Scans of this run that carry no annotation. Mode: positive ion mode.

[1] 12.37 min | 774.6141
111.114 / 6, 153.132 / 8, 184.076 / 100, 185.080 / 9, 265.259 / 8, 338.312 / 6, 339.292 / 18, 340.295 / 6, 592.546 / 7, 631.568 / 11, 632.580 / 6, 633.590 / 84, 634.596 / 41, 635.597 / 13

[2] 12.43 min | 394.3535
122.063 / 4, 130.978 / 4, 131.003 / 6, 134.098 / 35, 135.100 / 5, 145.024 / 4, 149.025 / 5, 160.132 / 4, 184.078 / 13, 303.240 / 6, 322.260 / 4, 323.264 / 5, 327.195 / 5, 394.352 / 100

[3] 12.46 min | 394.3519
125.001 / 8, 134.099 / 31, 149.019 / 5, 150.027 / 5, 170.994 / 4, 184.076 / 8, 189.018 / 5, 236.235 / 5, 252.185 / 5, 264.274 / 13, 305.976 / 5, 323.266 / 5, 350.198 / 5, 394.353 / 100

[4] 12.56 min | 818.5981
96.088 / 7, 109.103 / 11, 111.117 / 8, 137.134 / 7, 149.128 / 10, 184.076 / 36, 265.255 / 10, 295.301 / 10, 339.299 / 9, 369.337 / 9, 631.569 / 15, 633.587 / 100, 634.593 / 32, 635.597 / 9

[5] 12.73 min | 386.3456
137.101 / 6, 184.171 / 7, 191.167 / 7, 216.100 / 6, 241.299 / 7, 298.934 / 7, 303.308 / 7, 303.997 / 7, 328.205 / 6, 330.282 / 6, 335.840 / 7, 339.320 / 6, 370.319 / 9, 386.345 / 100

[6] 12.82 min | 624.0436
289.948 / 2, 331.958 / 3, 351.965 / 2, 393.975 / 4, 413.982 / 2, 415.979 / 2, 455.994 / 3, 476.001 / 3, 477.995 / 7, 540.013 / 15, 541.017 / 2, 558.026 / 5, 622.039 / 100, 624.042 / 3

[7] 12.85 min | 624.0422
125.992 / 1, 289.947 / 1, 331.959 / 2, 393.977 / 4, 413.981 / 2, 415.977 / 2, 455.993 / 3, 457.989 / 1, 476.000 / 4, 477.996 / 6, 540.013 / 12, 558.023 / 4, 622.038 / 100, 624.041 / 2

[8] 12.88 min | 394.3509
96.085 / 9, 132.083 / 8, 134.098 / 25, 140.980 / 8, 141.018 / 8, 170.998 / 8, 179.143 / 8, 184.071 / 14, 235.133 / 11, 264.240 / 9, 264.267 / 12, 322.271 / 9, 323.267 / 9, 394.350 / 100

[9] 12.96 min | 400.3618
126.972 / 7, 130.101 / 7, 161.920 / 7, 184.075 / 14, 185.071 / 7, 205.036 / 6, 225.116 / 6, 230.158 / 8, 247.937 / 12, 264.273 / 18, 357.208 / 7, 384.359 / 8, 385.335 / 9, 400.363 / 100

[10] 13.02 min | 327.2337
97.066 / 10, 107.087 / 9, 115.964 / 13, 124.090 / 11, 186.221 / 10, 187.881 / 13, 192.878 / 10, 233.904 / 15, 255.207 / 10, 256.259 / 11, 277.340 / 10, 283.214 / 10, 325.217 / 15, 327.233 / 100

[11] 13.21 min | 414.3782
76.879 / 10, 142.090 / 9, 172.121 / 10, 184.890 / 8, 185.074 / 9, 239.971 / 9, 276.335 / 13, 281.121 / 9, 297.154 / 11, 325.155 / 9, 325.217 / 11, 371.184 / 10, 412.361 / 14, 414.380 / 100

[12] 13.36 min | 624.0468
289.948 / 2, 291.946 / 2, 331.961 / 2, 393.979 / 5, 413.985 / 3, 415.982 / 3, 455.999 / 2, 476.003 / 4, 478.000 / 7, 540.018 / 16, 541.020 / 2, 558.026 / 6, 622.043 / 100, 624.048 / 3

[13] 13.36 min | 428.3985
118.969 / 3, 158.966 / 4, 158.998 / 4, 167.115 / 4, 210.874 / 4, 213.062 / 4, 217.032 / 3, 218.155 / 4, 274.338 / 3, 287.049 / 3, 353.313 / 3, 359.313 / 3, 426.380 / 7, 428.397 / 100

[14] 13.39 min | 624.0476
269.943 / 2, 287.954 / 1, 331.963 / 3, 393.981 / 3, 413.987 / 3, 415.982 / 2, 455.996 / 3, 476.008 / 4, 478.000 / 7, 540.019 / 14, 541.026 / 2, 558.031 / 6, 622.044 / 100, 624.047 / 3

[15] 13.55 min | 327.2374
109.973 / 10, 124.090 / 11, 150.016 / 10, 175.872 / 9, 186.228 / 25, 187.230 / 11, 194.867 / 9, 202.876 / 10, 215.893 / 17, 217.159 / 10, 217.886 / 10, 231.869 / 12, 245.890 / 11, 327.238 / 100

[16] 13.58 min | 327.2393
124.089 / 9, 158.201 / 10, 158.969 / 13, 176.131 / 10, 186.226 / 11, 197.111 / 11, 202.862 / 8, 210.183 / 10, 235.908 / 12, 243.893 / 8, 253.066 / 9, 261.901 / 9, 325.225 / 19, 327.239 / 100

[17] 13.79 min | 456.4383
116.062 / 9, 119.018 / 9, 132.993 / 11, 158.975 / 9, 203.944 / 10, 212.033 / 10, 217.129 / 10, 323.183 / 11, 340.146 / 9, 343.233 / 22, 345.294 / 13, 367.149 / 10, 393.053 / 11, 456.436 / 100

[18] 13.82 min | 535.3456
158.969 / 25, 228.108 / 13, 233.087 / 13, 253.923 / 16, 259.141 / 16, 276.986 / 13, 286.071 / 12, 301.219 / 17, 315.162 / 16, 328.206 / 12, 343.233 / 14, 533.338 / 14, 533.408 / 12, 535.342 / 100

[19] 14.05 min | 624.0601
125.996 / 4, 351.972 / 3, 393.989 / 4, 413.993 / 4, 415.993 / 3, 456.008 / 5, 476.017 / 4, 477.025 / 2, 478.012 / 10, 540.033 / 13, 541.032 / 4, 558.042 / 6, 622.055 / 100, 624.058 / 4

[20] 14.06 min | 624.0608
331.970 / 5, 351.979 / 2, 393.989 / 7, 394.986 / 3, 395.991 / 3, 413.993 / 3, 415.991 / 4, 456.010 / 5, 476.012 / 5, 478.012 / 5, 540.030 / 20, 558.042 / 5, 622.057 / 100, 624.064 / 3

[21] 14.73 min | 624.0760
333.966 / 3, 391.995 / 3, 393.996 / 5, 414.004 / 4, 415.998 / 3, 456.017 / 4, 476.020 / 4, 478.020 / 5, 479.013 / 3, 496.034 / 7, 540.035 / 11, 558.043 / 8, 622.064 / 100, 624.075 / 4

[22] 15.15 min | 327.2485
158.972 / 25, 175.001 / 14, 175.085 / 12, 186.236 / 11, 212.905 / 10, 220.880 / 16, 226.160 / 11, 228.903 / 11, 230.893 / 19, 235.186 / 11, 243.899 / 10, 245.893 / 15, 325.231 / 22, 327.247 / 100

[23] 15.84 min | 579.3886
158.972 / 16, 186.055 / 8, 306.966 / 8, 309.084 / 8, 327.247 / 26, 373.204 / 10, 373.260 / 8, 375.247 / 9, 408.158 / 10, 444.171 / 8, 532.062 / 10, 576.470 / 9, 577.468 / 9, 579.385 / 100

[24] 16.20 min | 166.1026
62.980 / 9, 103.056 / 9, 107.063 / 8, 109.079 / 10, 119.063 / 7, 121.089 / 8, 123.083 / 7, 124.091 / 100, 125.091 / 19, 135.079 / 9, 148.012 / 10, 148.087 / 16, 151.109 / 8, 166.106 / 9

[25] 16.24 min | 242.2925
61.897 / 11, 100.118 / 31, 124.095 / 12, 142.164 / 100, 142.186 / 21, 143.169 / 10, 184.209 / 10, 185.215 / 10, 186.228 / 52, 187.231 / 11, 199.141 / 11, 225.112 / 10, 229.166 / 11, 242.292 / 70

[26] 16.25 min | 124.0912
95.063 / 5, 106.064 / 5, 107.064 / 15, 108.073 / 7, 110.087 / 8, 121.082 / 4, 122.082 / 5, 124.090 / 100

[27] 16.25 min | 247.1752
107.063 / 14, 108.067 / 2, 124.091 / 100, 125.094 / 11, 148.091 / 35, 149.094 / 4, 165.119 / 11, 166.121 / 2, 189.119 / 6, 206.145 / 2, 207.149 / 1, 230.149 / 1

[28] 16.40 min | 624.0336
289.940 / 2, 331.954 / 2, 351.959 / 2, 393.971 / 4, 413.978 / 2, 415.973 / 3, 455.987 / 3, 475.990 / 5, 477.988 / 6, 540.006 / 15, 541.006 / 2, 558.015 / 5, 622.029 / 100, 624.034 / 3

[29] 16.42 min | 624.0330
125.991 / 1, 331.953 / 2, 333.951 / 1, 393.970 / 3, 413.976 / 3, 415.972 / 3, 455.985 / 3, 475.993 / 3, 477.988 / 4, 540.005 / 13, 541.008 / 2, 558.016 / 4, 622.029 / 100, 624.034 / 3

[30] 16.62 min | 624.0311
125.990 / 1, 331.953 / 2, 351.958 / 1, 393.970 / 4, 413.976 / 2, 415.971 / 2, 455.986 / 3, 475.993 / 3, 477.988 / 5, 540.004 / 11, 541.005 / 2, 558.014 / 4, 622.028 / 100, 624.031 / 2

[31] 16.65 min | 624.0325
331.952 / 2, 351.958 / 1, 393.968 / 4, 413.976 / 2, 415.971 / 2, 455.986 / 3, 475.992 / 3, 477.988 / 4, 540.004 / 11, 541.006 / 2, 558.015 / 4, 622.029 / 100, 624.031 / 2

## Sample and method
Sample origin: Homo sapiens
Instrument: maXis
Preparation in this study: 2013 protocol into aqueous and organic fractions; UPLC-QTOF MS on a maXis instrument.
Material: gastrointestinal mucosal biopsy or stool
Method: organic extract, maXis
Title: Human dataset
MassIVE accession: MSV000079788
